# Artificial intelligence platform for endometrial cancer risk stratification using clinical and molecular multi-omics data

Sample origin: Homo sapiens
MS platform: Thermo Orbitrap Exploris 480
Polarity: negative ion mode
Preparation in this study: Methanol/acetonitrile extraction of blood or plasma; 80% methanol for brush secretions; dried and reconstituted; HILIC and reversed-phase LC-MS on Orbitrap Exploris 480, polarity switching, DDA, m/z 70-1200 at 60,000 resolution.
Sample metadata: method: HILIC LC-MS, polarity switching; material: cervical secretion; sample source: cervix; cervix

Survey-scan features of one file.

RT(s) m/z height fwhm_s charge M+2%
104 854.588 3.5e5 13 - -
104 120.975 2.7e5 13 - -
104 119.035 2.4e5 42 - -
104 174.934 1.5e5 13 - -
105 752.557 6.2e5 23 1 -
105 843.549 5.7e5 12 1 -
105 928.602 3.5e5 16 - -
105 840.535 2.0e5 6 - -
105 132.075 2.0e5 6 - -
105 201.008 1.9e5 9 - -
106 827.600 4.1e5 15 - -
106 256.192 3.5e5 9 - -
106 423.262 3.4e5 19 - -
106 134.895 3.4e5 10 - -
106 112.052 2.0e5 33 - -
106 420.169 1.8e5 7 - -
106 127.015 1.6e5 7 - -
106 868.565 1.7e6 13 1 -
106 231.028 1.0e6 19 - -
106 402.244 9.7e5 15 - -
106 153.994 4.1e5 10 - -
106 780.554 2.5e5 8 - -
107 922.578 3.8e5 11 - -
107 418.171 2.4e5 7 - -
107 929.604 1.9e5 9 - -
107 224.166 1.8e5 4 - -
107 86.000 1.8e5 12 - -
107 227.129 1.7e5 11 - -
108 902.591 8.2e5 11 1 -
108 127.001 1.9e5 28 - -
108 118.933 1.6e5 11 - -
108 172.098 1.5e5 5 - -
108 125.929 2.5e6 3 - -
108 459.229 1.6e5 5 - -
108 284.223 1.5e5 4 - -
108 862.555 1.4e5 3 - -
109 726.545 6.6e5 11 1 -
109 796.583 3.3e5 23 - -
109 462.228 2.9e5 13 - -
109 468.378 2.0e5 16 - -
109 330.265 1.9e5 6 - -
109 834.527 1.6e5 7 - -
110 764.523 1.2e6 17 1 -
110 870.622 5.4e5 21 - -
110 838.560 5.3e5 17 1 -
110 435.254 4.1e5 19 - -
110 220.029 3.1e5 26 - -
110 182.972 2.8e5 30 - -
110 93.398 2.7e5 13 - -
110 898.615 2.7e5 14 - -
110 165.006 2.2e5 19 - -
110 399.252 2.0e5 15 - -
110 85.172 1.6e5 5 - -
110 507.292 1.5e5 11 - -
110 145.014 1.5e5 18 - -
110 724.526 1.0e6 27 1 -
110 800.581 4.9e5 11 1 -
110 171.986 4.1e5 27 - -
110 210.044 2.6e5 19 - -
110 281.240 1.6e5 7 - -
110 474.367 1.6e5 9 - -
111 197.032 2.8e6 13 1 -
111 365.231 2.1e5 27 - -
111 144.030 1.8e5 9 - -
111 106.041 1.7e5 15 - -
111 121.992 1.6e5 13 - -
111 797.589 1.6e5 5 - -
111 110.036 1.5e5 6 - -
112 904.605 4.2e5 17 - -
112 248.973 4.0e5 93 - -
112 467.315 3.0e5 19 - -
112 169.062 2.1e5 37 - -
112 148.040 1.8e5 23 - -
112 576.472 1.6e5 11 - -
112 443.317 2.4e5 14 - -
112 167.046 2.1e5 36 - -
112 147.030 2.0e5 23 - -
113 125.929 2.5e6 5 - -
113 762.507 1.6e6 14 1 -
113 197.007 1.2e6 25 - -
113 138.982 4.9e5 17 - -
113 146.966 3.6e5 25 - -
113 93.035 2.4e5 34 - -
113 326.234 2.4e5 34 - -
113 212.981 2.2e5 20 - -
113 606.409 2.1e5 23 - -
113 923.582 1.9e5 17 - -
113 188.047 1.7e5 7 - -
113 179.108 1.6e5 8 - -
114 73.030 1.8e6 3 - -
114 906.621 4.0e5 13 1 -
114 120.975 2.9e5 5 - -
114 437.327 2.7e5 13 - -
114 148.062 2.2e5 32 - -
114 905.610 2.2e5 15 - -
114 88.040 1.8e5 9 - -
114 92.025 1.6e5 5 - -
114 830.629 3.5e5 16 - -
114 313.164 1.7e5 6 - -
114 518.393 1.6e5 5 - -
115 856.606 2.7e5 11 - -
115 755.579 2.6e5 17 - -
115 495.405 1.9e5 7 - -
115 154.026 1.9e5 21 - -
115 419.317 1.8e5 13 - -
116 124.007 2.1e6 7 - -
116 117.929 1.4e6 25 - -
116 169.012 8.0e5 35 - -
116 216.124 2.1e5 27 - -
116 592.467 2.0e5 29 - -
116 818.545 2.0e5 11 - -
116 783.519 1.7e5 19 - -
116 149.061 1.5e5 7 - -
116 94.030 1.4e5 10 - -
116 125.929 2.2e6 3 - -
116 122.982 1.8e5 10 - -
116 196.994 1.8e5 5 - -
116 888.565 1.6e5 13 - -
116 158.061 1.6e5 9 - -
117 88.012 2.1e6 12 - -
117 220.040 8.7e5 24 - -
117 700.529 4.9e5 17 - -
117 874.611 2.9e5 11 - -
117 158.912 1.6e5 8 - -
118 870.581 1.5e6 15 1 -
118 872.599 1.4e6 15 - -
118 828.614 8.0e5 16 1 -
118 754.575 5.4e5 18 - -
118 231.124 4.2e5 9 - -
118 249.091 2.1e5 17 - -
118 194.013 2.0e5 37 - -
118 925.598 1.9e5 11 - -
118 112.955 1.8e5 21 - -
118 164.022 1.5e5 9 - -
118 225.113 3.3e5 14 - -
118 125.097 2.9e5 16 - -
118 178.072 2.9e5 12 - -
118 128.072 2.5e5 25 - -
118 120.975 2.1e5 6 - -
118 857.609 1.8e5 5 - -
119 738.508 1.1e6 13 1 -
119 698.514 6.4e5 12 - -
119 243.124 3.6e5 12 - -
119 756.590 2.1e5 16 - -
119 298.156 1.9e5 22 - -
119 172.098 1.8e5 7 - -
120 770.570 2.8e6 16 1 17
120 73.030 1.9e6 5 - -
120 873.603 6.4e5 15 - -
120 93.622 2.4e5 14 - -
120 591.391 2.1e5 16 - -
120 574.456 1.9e5 11 - -
120 353.179 1.7e5 5 - -
120 93.846 1.6e5 11 - -
120 924.594 3.6e5 13 - -
120 155.083 2.7e5 33 - -
120 245.060 2.4e5 24 - -
120 123.934 2.0e5 9 - -
120 511.304 1.6e5 9 - -
120 313.165 1.4e5 3 - -
121 125.929 2.2e6 28 - -
121 318.083 2.1e5 22 - -
121 281.240 1.8e5 19 - -
121 701.532 1.8e5 13 - -
121 828.572 1.7e5 18 - -
122 352.174 5.1e5 7 - -
122 848.588 2.3e5 27 - -
122 320.114 2.1e5 36 - -
122 129.092 1.9e5 20 - -
122 391.286 1.4e6 22 1 -
122 124.007 1.0e6 9 - -
122 192.034 3.7e5 19 - -
122 232.076 3.6e5 16 - -
122 249.019 1.7e5 9 - -
122 120.975 1.6e5 15 - -
122 328.213 1.5e5 17 - -
122 617.476 1.5e5 5 - -
123 509.288 5.0e5 15 1 -
123 324.180 4.2e5 14 - -
123 171.052 3.8e5 13 - -
123 228.205 1.8e5 21 - -
124 264.158 1.7e6 10 1 -
124 96.020 1.1e6 13 - -
124 365.269 5.3e5 14 - -
124 154.947 2.1e5 18 - -
124 280.132 2.0e5 6 - -
124 135.066 1.9e5 11 - -
124 387.254 1.8e5 9 - -
124 121.992 1.6e5 5 - -
124 605.406 4.8e5 26 - -
124 830.588 4.1e5 12 - -
124 226.019 2.8e5 28 - -
124 428.277 1.9e5 11 - -
124 256.998 1.7e5 8 - -
124 173.036 1.5e5 3 - -
124 86.000 1.5e5 7 - -
125 225.150 7.3e5 11 - -
125 225.027 3.9e5 28 - -
125 188.020 2.5e5 32 - -
125 140.035 2.3e5 35 - -
